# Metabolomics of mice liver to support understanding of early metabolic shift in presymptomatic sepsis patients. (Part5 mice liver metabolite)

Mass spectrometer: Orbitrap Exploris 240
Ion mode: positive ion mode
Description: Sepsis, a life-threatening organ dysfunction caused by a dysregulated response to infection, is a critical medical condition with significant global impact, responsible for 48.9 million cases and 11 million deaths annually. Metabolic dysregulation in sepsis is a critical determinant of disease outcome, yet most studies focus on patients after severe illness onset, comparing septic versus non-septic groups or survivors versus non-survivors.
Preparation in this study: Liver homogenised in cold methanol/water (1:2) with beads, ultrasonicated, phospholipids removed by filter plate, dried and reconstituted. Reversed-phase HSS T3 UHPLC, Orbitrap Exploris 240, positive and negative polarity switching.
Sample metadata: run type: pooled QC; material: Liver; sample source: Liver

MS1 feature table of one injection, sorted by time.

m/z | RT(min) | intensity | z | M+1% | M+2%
497.273 | 8.81 | 3.1e5 | - | - | -
313.274 | 8.81 | 2.3e5 | - | - | -
635.151 | 8.81 | 2.2e5 | - | - | -
192.972 | 8.81 | 2.0e5 | - | - | -
119.959 | 8.81 | 1.6e5 | - | - | -
304.175 | 8.81 | 1.5e5 | - | - | -
185.154 | 8.81 | 1.5e5 | - | - | -
678.338 | 8.81 | 1.4e5 | - | - | -
376.293 | 8.82 | 1.1e6 | - | - | -
451.276 | 8.82 | 1.0e6 | 1 | 25 | -
213.148 | 8.82 | 9.3e5 | - | - | -
316.321 | 8.82 | 7.2e5 | - | - | -
581.232 | 8.82 | 6.0e5 | - | - | -
203.086 | 8.82 | 5.6e5 | - | - | -
271.238 | 8.82 | 3.6e5 | - | - | -
513.244 | 8.82 | 3.6e5 | - | - | -
107.588 | 8.82 | 3.4e5 | - | - | -
394.303 | 8.82 | 2.9e5 | - | - | -
158.027 | 8.82 | 2.8e5 | - | - | -
603.213 | 8.82 | 2.3e5 | - | - | -
322.952 | 8.82 | 2.1e5 | - | - | -
826.593 | 8.82 | 2.1e5 | - | - | -
548.452 | 8.82 | 1.7e5 | - | - | -
251.185 | 8.82 | 1.6e5 | - | - | -
371.315 | 8.82 | 1.6e5 | - | - | -
783.553 | 8.83 | 1.4e6 | - | - | -
778.597 | 8.83 | 6.2e5 | - | - | -
267.172 | 8.83 | 5.5e5 | - | - | -
332.160 | 8.83 | 1.6e5 | - | - | -
145.967 | 8.83 | 1.5e5 | - | - | -
177.993 | 8.83 | 1.4e5 | - | - | -
310.310 | 8.84 | 1.3e6 | 1 | 23 | -
257.211 | 8.84 | 1.2e6 | 1 | 15 | -
366.285 | 8.84 | 8.6e5 | - | - | -
349.259 | 8.84 | 7.1e5 | - | - | -
172.153 | 8.84 | 1.5e5 | - | - | -
387.214 | 8.85 | 6.2e5 | - | - | -
248.258 | 8.85 | 4.4e5 | - | - | -
380.300 | 8.85 | 3.6e5 | - | - | -
310.201 | 8.85 | 3.4e5 | - | - | -
239.070 | 8.85 | 3.1e5 | - | - | -
335.125 | 8.86 | 1.3e6 | 1 | 20 | -
87.077 | 8.86 | 2.6e5 | - | - | -
277.237 | 8.86 | 1.8e5 | - | - | -
265.216 | 8.87 | 5.5e5 | - | - | -
195.102 | 8.87 | 5.3e5 | - | - | -
177.091 | 8.87 | 2.3e5 | - | - | -
683.293 | 8.87 | 1.6e5 | - | - | -
318.300 | 8.87 | 1.4e5 | - | - | -
90.091 | 8.87 | 1.4e5 | - | - | -
266.209 | 8.89 | 1.3e6 | - | - | -
269.248 | 8.89 | 5.4e5 | - | - | -
223.096 | 8.89 | 3.4e5 | - | - | -
231.159 | 8.89 | 1.6e5 | - | - | -
332.292 | 8.90 | 3.0e5 | - | - | -
309.119 | 8.90 | 2.6e5 | - | - | -
245.100 | 8.90 | 1.8e5 | - | - | -
129.053 | 8.90 | 1.4e5 | - | - | -
698.263 | 8.91 | 2.6e5 | - | - | -
445.276 | 8.91 | 1.8e5 | - | - | -
267.925 | 8.91 | 1.4e5 | - | - | -
281.247 | 8.91 | 1.3e5 | - | - | -
383.204 | 8.93 | 8.4e5 | - | - | -
129.055 | 8.93 | 6.6e5 | - | - | -
203.128 | 8.93 | 4.7e5 | - | - | -
281.173 | 8.93 | 4.2e5 | - | - | -
378.249 | 8.93 | 2.5e5 | - | - | -
143.070 | 8.93 | 2.4e5 | - | - | -
111.044 | 8.93 | 1.8e5 | - | - | -
217.068 | 8.93 | 1.2e5 | - | - | -
222.183 | 8.94 | 1.2e6 | - | - | -
223.064 | 8.94 | 1.1e6 | - | - | -
167.055 | 8.94 | 7.6e5 | - | - | -
371.101 | 8.94 | 6.5e5 | 1 | 36 | -
298.082 | 8.94 | 5.2e5 | - | - | -
299.062 | 8.94 | 3.7e5 | - | - | -
299.079 | 8.94 | 3.6e5 | - | - | -
149.045 | 8.94 | 2.9e5 | - | - | -
411.094 | 8.94 | 2.8e5 | - | - | -
181.071 | 8.94 | 2.1e5 | - | - | -
213.185 | 8.94 | 1.2e5 | - | - | -
223.117 | 8.95 | 1.7e5 | - | - | -
553.407 | 8.96 | 1.9e5 | - | - | -
317.115 | 8.97 | 4.8e5 | - | - | -
181.050 | 8.97 | 4.8e5 | - | - | -
310.201 | 8.97 | 2.1e5 | - | - | -
330.210 | 8.97 | 1.7e5 | - | - | -
174.128 | 8.97 | 1.4e5 | - | - | -
123.080 | 8.97 | 1.2e5 | - | - | -
233.211 | 8.98 | 4.9e5 | - | - | -
359.291 | 8.98 | 2.6e5 | - | - | -
83.060 | 8.98 | 1.5e5 | - | - | -
332.331 | 9.00 | 3.3e5 | - | - | -
207.174 | 9.00 | 1.6e5 | - | - | -
278.888 | 9.00 | 1.3e5 | - | - | -
191.179 | 9.00 | 1.2e5 | - | - | -
129.055 | 9.01 | 3.7e5 | - | - | -
277.237 | 9.01 | 2.5e5 | - | - | -
217.143 | 9.01 | 2.4e5 | - | - | -
194.116 | 9.01 | 2.0e5 | - | - | -
